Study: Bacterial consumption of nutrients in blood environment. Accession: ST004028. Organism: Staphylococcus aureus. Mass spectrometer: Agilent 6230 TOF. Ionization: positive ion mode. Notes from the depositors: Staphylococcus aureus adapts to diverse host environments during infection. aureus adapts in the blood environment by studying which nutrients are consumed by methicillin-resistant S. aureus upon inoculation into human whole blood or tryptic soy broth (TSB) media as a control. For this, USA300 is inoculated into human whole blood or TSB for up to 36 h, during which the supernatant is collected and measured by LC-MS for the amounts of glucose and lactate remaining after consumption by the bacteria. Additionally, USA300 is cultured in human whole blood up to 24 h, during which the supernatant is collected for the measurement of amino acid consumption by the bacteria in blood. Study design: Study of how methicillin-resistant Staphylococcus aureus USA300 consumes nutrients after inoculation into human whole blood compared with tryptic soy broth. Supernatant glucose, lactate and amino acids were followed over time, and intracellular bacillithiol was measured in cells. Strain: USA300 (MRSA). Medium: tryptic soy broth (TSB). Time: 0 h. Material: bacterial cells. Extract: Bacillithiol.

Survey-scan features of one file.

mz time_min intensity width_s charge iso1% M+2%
77.508 12.30 7.8e3 5 - - -
198.121 12.30 7.1e3 7 - - -
129.024 12.31 2.9e4 38 - - -
233.115 12.31 2.8e4 7 - - -
192.063 12.31 2.4e4 8 - - -
176.551 12.31 2.2e4 17 - - -
329.966 12.31 1.9e4 7 - - -
189.058 12.31 1.6e4 16 - - -
143.959 12.31 1.5e4 12 - - -
105.996 12.31 1.4e4 24 - - -
92.992 12.31 1.2e4 53 - - -
221.114 12.31 1.2e4 4 - - -
136.013 12.31 1.1e4 24 - - -
177.087 12.31 1.1e4 16 - - -
723.588 12.31 9.9e3 17 - - -
276.086 12.31 9.9e3 7 - - -
284.039 12.31 8.2e3 9 - - -
153.073 12.31 7.3e3 11 - - -
215.095 12.33 2.6e4 9 - - -
186.986 12.33 2.6e4 13 - - -
194.059 12.33 1.5e4 26 - - -
293.170 12.33 1.3e4 20 - - -
172.116 12.33 1.3e4 11 - - -
356.053 12.33 1.1e4 28 - - -
218.154 12.33 7.6e3 33 - - -
239.971 12.33 7.1e3 19 - - -
303.029 12.35 2.1e4 26 - - -
126.506 12.35 1.9e4 21 - - -
177.046 12.35 1.6e4 22 - - -
113.041 12.35 1.6e4 13 - - -
135.514 12.35 1.3e4 27 - - -
164.535 12.35 1.2e4 22 - - -
62.523 12.35 9.8e3 31 - - -
361.064 12.35 8.5e3 5 - - -
198.943 12.35 7.9e3 17 - - -
317.036 12.36 3.2e4 26 - - -
316.027 12.36 2.8e4 27 - - -
167.534 12.36 2.6e4 26 - - -
188.057 12.36 2.3e4 6 - - -
159.017 12.36 2.2e4 11 - - -
